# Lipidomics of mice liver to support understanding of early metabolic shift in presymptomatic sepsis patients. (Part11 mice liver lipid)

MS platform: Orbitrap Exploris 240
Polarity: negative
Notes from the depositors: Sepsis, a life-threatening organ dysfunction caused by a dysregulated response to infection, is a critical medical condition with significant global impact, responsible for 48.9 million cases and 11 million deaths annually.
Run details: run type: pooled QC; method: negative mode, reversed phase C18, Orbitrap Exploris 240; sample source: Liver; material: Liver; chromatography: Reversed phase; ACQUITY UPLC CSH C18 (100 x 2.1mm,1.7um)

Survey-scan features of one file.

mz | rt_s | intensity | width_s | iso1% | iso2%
854.638 | 591 | 1.8e5 | 9 | - | -
963.118 | 592 | 1.4e5 | 9 | 82 | 100
690.508 | 592 | 1.1e5 | 9 | 47 | -
1010.565 | 592 | 9.8e4 | 10 | 58 | -
1037.120 | 592 | 9.7e4 | 8 | 87 | 76
494.106 | 592 | 8.6e4 | 17 | - | -
1071.167 | 592 | 8.3e4 | 9 | 101 | 86
775.549 | 592 | 2.6e5 | 12 | - | -
853.644 | 593 | 2.6e5 | 11 | - | -
736.528 | 594 | 2.3e5 | 12 | 40 | -
221.842 | 595 | 3.4e5 | 17 | - | -
263.889 | 595 | 1.1e5 | 15 | - | -
492.109 | 595 | 9.7e4 | 15 | - | -
231.917 | 595 | 9.1e4 | 18 | - | -
303.939 | 595 | 8.4e4 | 12 | - | -
205.840 | 596 | 2.6e5 | 15 | - | -
229.921 | 596 | 1.5e5 | 19 | - | -
257.819 | 596 | 1.2e5 | 15 | - | -
207.837 | 596 | 2.7e5 | 15 | - | -
215.868 | 596 | 2.5e5 | 19 | - | -
217.866 | 596 | 1.6e5 | 19 | - | -
209.834 | 596 | 8.0e4 | 17 | - | -
255.822 | 597 | 1.2e5 | 13 | - | -
310.931 | 598 | 1.8e5 | 17 | - | -
508.876 | 598 | 1.2e5 | 15 | - | -
502.859 | 598 | 1.1e5 | 19 | - | -
570.847 | 598 | 1.0e5 | 14 | - | -
242.943 | 598 | 3.6e5 | 34 | 6 | -
288.936 | 598 | 2.3e5 | 38 | - | -
440.889 | 598 | 2.2e5 | 17 | - | -
294.885 | 598 | 1.1e5 | 19 | - | -
378.918 | 599 | 1.4e5 | 15 | - | -
226.966 | 599 | 7.4e4 | 21 | - | -
321.904 | 599 | 7.3e4 | 20 | - | -
248.900 | 600 | 9.8e4 | 35 | - | -
748.528 | 601 | 3.2e5 | 19 | - | -
1021.184 | 601 | 8.3e4 | 11 | - | -
274.960 | 601 | 7.9e4 | 17 | - | -
743.139 | 603 | 9.0e4 | 11 | 76 | -
766.539 | 604 | 3.8e5 | 11 | 52 | 13
676.513 | 604 | 8.1e4 | 10 | - | -
598.496 | 604 | 7.7e4 | 11 | 42 | -
888.550 | 605 | 3.4e5 | 14 | - | -
1096.524 | 605 | 3.2e5 | 14 | 55 | -
271.007 | 605 | 2.1e5 | 39 | - | -
966.506 | 605 | 1.1e5 | 12 | - | -
1020.510 | 605 | 9.7e4 | 12 | - | -
1113.507 | 605 | 8.4e4 | 12 | - | -
1090.507 | 606 | 2.3e5 | 13 | 55 | 34
951.528 | 606 | 1.2e5 | 12 | - | -
1226.483 | 606 | 1.2e5 | 14 | - | -
838.598 | 606 | 9.0e4 | 11 | - | -
1089.505 | 606 | 8.7e4 | 13 | - | -
318.023 | 606 | 8.3e4 | 18 | - | -
967.569 | 606 | 3.7e5 | 13 | 32 | 9
803.105 | 606 | 2.0e5 | 9 | 65 | -
1034.554 | 606 | 1.9e5 | 13 | 76 | -
1018.510 | 606 | 1.7e5 | 14 | - | -
992.565 | 606 | 1.6e5 | 12 | - | -
890.550 | 606 | 1.5e5 | 12 | - | -
977.535 | 606 | 8.8e4 | 12 | - | -
595.101 | 606 | 8.4e4 | 9 | 52 | 48
1050.524 | 606 | 8.0e4 | 12 | 66 | -
882.553 | 607 | 4.3e5 | 12 | 54 | -
822.562 | 607 | 3.5e5 | 12 | - | -
914.553 | 607 | 2.8e5 | 12 | - | -
608.526 | 607 | 2.4e5 | 9 | 42 | -
1158.494 | 607 | 2.1e5 | 14 | 56 | -
982.539 | 607 | 1.7e5 | 13 | - | -
1012.559 | 607 | 1.1e5 | 14 | 79 | 48
1044.509 | 607 | 1.0e5 | 16 | 102 | -
978.525 | 607 | 9.3e4 | 11 | - | -
239.903 | 608 | 8.2e4 | 16 | - | -
1165.517 | 608 | 7.2e4 | 15 | - | -
821.566 | 608 | 4.0e5 | 12 | - | -
944.570 | 608 | 2.2e5 | 11 | 64 | 33
805.103 | 608 | 1.2e5 | 10 | 51 | -
1008.165 | 608 | 1.2e5 | 11 | 88 | 45
1060.553 | 608 | 1.0e5 | 12 | 52 | -
952.520 | 608 | 9.4e4 | 12 | - | -
1017.522 | 608 | 9.0e4 | 8 | - | -
203.978 | 608 | 7.8e4 | 34 | - | -
967.511 | 608 | 7.2e4 | 11 | - | -
875.145 | 609 | 3.6e5 | 8 | 81 | 72
956.536 | 609 | 1.7e5 | 14 | 46 | -
491.359 | 609 | 1.7e5 | 15 | - | -
964.570 | 609 | 1.2e5 | 12 | - | -
203.087 | 609 | 1.1e5 | 10 | - | -
972.520 | 609 | 1.1e5 | 13 | - | -
1019.512 | 609 | 1.0e5 | 15 | - | -
1112.497 | 609 | 1.0e5 | 11 | - | -
1021.515 | 609 | 9.9e4 | 12 | 71 | -
1079.187 | 609 | 8.7e4 | 11 | 94 | 99
891.552 | 609 | 7.8e4 | 13 | - | -
847.581 | 610 | 3.2e5 | 12 | 53 | -
252.997 | 610 | 3.0e5 | 38 | - | -
950.524 | 610 | 2.2e5 | 14 | - | -
889.553 | 610 | 1.9e5 | 12 | - | -
1164.513 | 610 | 1.2e5 | 14 | - | -
201.071 | 610 | 9.9e4 | 6 | - | -
211.949 | 610 | 8.8e4 | 34 | - | -
1227.487 | 610 | 7.3e4 | 14 | 58 | -
915.560 | 610 | 2.1e5 | 12 | 43 | -
1007.163 | 610 | 1.4e5 | 11 | - | -
993.569 | 610 | 8.5e4 | 12 | 38 | -
823.564 | 611 | 1.5e5 | 12 | - | -
1086.497 | 611 | 1.3e5 | 14 | 49 | -
858.613 | 611 | 1.3e5 | 16 | 32 | -
924.594 | 611 | 1.2e5 | 15 | - | -
1034.489 | 611 | 9.9e4 | 12 | - | -
254.957 | 612 | 1.7e5 | 36 | - | -
784.511 | 612 | 1.6e5 | 11 | 51 | -
313.054 | 612 | 9.1e4 | 38 | - | -
846.481 | 613 | 9.2e4 | 14 | - | -
1030.158 | 614 | 7.4e4 | 14 | - | -
341.049 | 615 | 4.6e5 | 37 | - | -
857.610 | 615 | 4.3e5 | 16 | - | -
215.868 | 615 | 2.8e5 | 12 | - | -
239.949 | 615 | 2.6e5 | 5 | - | -
207.837 | 615 | 2.4e5 | 12 | - | -
225.897 | 615 | 2.0e5 | 5 | - | -
261.892 | 615 | 1.7e5 | 11 | - | -
229.920 | 615 | 1.7e5 | 12 | - | -
836.580 | 615 | 1.2e5 | 3 | - | -
352.853 | 615 | 1.2e5 | 5 | - | -
271.921 | 615 | 1.2e5 | 15 | - | -
274.960 | 615 | 1.2e5 | 12 | - | -
263.889 | 615 | 1.2e5 | 11 | - | -
504.134 | 615 | 1.2e5 | 15 | 33 | -
313.968 | 615 | 1.1e5 | 6 | - | -
299.919 | 615 | 9.2e4 | 4 | - | -
241.946 | 615 | 9.1e4 | 3 | - | -
209.834 | 615 | 8.2e4 | 14 | - | -
367.907 | 615 | 8.1e4 | 4 | - | -
227.894 | 615 | 7.3e4 | 7 | - | -
303.939 | 615 | 7.3e4 | 9 | - | -
1025.162 | 616 | 4.5e5 | 14 | 100 | 97
570.846 | 618 | 9.9e4 | 12 | - | -
372.901 | 618 | 1.8e5 | 36 | - | -
257.819 | 620 | 1.2e5 | 11 | - | -
255.822 | 620 | 1.2e5 | 12 | - | -
774.544 | 620 | 1.1e5 | 11 | - | -
434.872 | 620 | 1.0e5 | 14 | - | -
804.517 | 620 | 9.7e4 | 9 | 54 | -
917.185 | 621 | 2.0e5 | 6 | 70 | 56
494.106 | 621 | 8.7e4 | 13 | 37 | 45
502.138 | 622 | 1.6e5 | 16 | - | -
492.109 | 622 | 1.2e5 | 12 | - | -
903.152 | 622 | 9.9e4 | 5 | - | -
248.960 | 622 | 9.2e4 | 44 | - | -
977.157 | 622 | 7.4e4 | 6 | 91 | 55
904.152 | 622 | 9.1e4 | 5 | 70 | -
1101.463 | 623 | 9.0e4 | 5 | - | -
1078.463 | 623 | 7.5e4 | 8 | - | -
970.501 | 623 | 2.5e5 | 19 | 76 | -
1145.199 | 623 | 8.9e4 | 6 | 105 | -
986.473 | 623 | 8.0e4 | 8 | 68 | -
1032.471 | 624 | 3.9e5 | 18 | 53 | -
954.459 | 624 | 2.6e5 | 18 | - | -
1085.128 | 624 | 1.9e5 | 10 | 99 | 104
948.456 | 624 | 1.4e5 | 17 | - | -
1162.430 | 624 | 1.3e5 | 7 | - | -
894.486 | 624 | 1.0e5 | 7 | - | -
762.565 | 624 | 9.7e4 | 7 | 56 | -
892.605 | 624 | 9.6e4 | 9 | - | -
492.361 | 624 | 9.6e4 | 16 | - | -
1049.452 | 624 | 8.7e4 | 4 | - | -
1038.488 | 624 | 8.2e4 | 3 | - | -
1176.151 | 624 | 7.4e4 | 3 | - | -
825.500 | 625 | 3.2e5 | 18 | - | -
907.208 | 625 | 2.4e5 | 9 | - | -
981.465 | 625 | 1.5e5 | 18 | 76 | 42
908.466 | 625 | 1.2e5 | 18 | - | -
1022.448 | 625 | 1.1e5 | 21 | - | -
893.488 | 625 | 8.5e4 | 8 | - | -
1016.493 | 625 | 7.3e4 | 8 | - | -
837.535 | 625 | 2.1e5 | 13 | - | -
979.500 | 625 | 1.2e5 | 9 | - | -
910.207 | 625 | 1.2e5 | 6 | - | -
789.612 | 625 | 9.3e4 | 12 | - | -
1087.423 | 625 | 8.4e4 | 8 | - | -
1089.126 | 625 | 7.8e4 | 7 | - | -
201.071 | 626 | 2.0e5 | 10 | - | -
904.520 | 626 | 1.8e5 | 17 | - | -
996.501 | 626 | 1.6e5 | 17 | 54 | -
919.495 | 626 | 1.5e5 | 18 | - | -
727.107 | 626 | 1.3e5 | 11 | - | -
888.471 | 626 | 1.3e5 | 8 | - | -
921.466 | 626 | 9.1e4 | 12 | - | -
309.174 | 626 | 7.5e4 | 14 | - | -
817.157 | 627 | 3.6e5 | 8 | 78 | 80
491.359 | 627 | 2.8e5 | 16 | - | -
948.508 | 627 | 2.2e5 | 16 | 63 | -
1027.456 | 627 | 2.2e5 | 17 | 41 | -
908.207 | 627 | 2.1e5 | 8 | - | -
203.074 | 627 | 2.0e5 | 10 | - | -
942.566 | 627 | 2.0e5 | 13 | - | -
852.514 | 627 | 1.9e5 | 16 | - | -
965.196 | 627 | 1.7e5 | 8 | - | -
930.520 | 627 | 1.4e5 | 10 | - | -
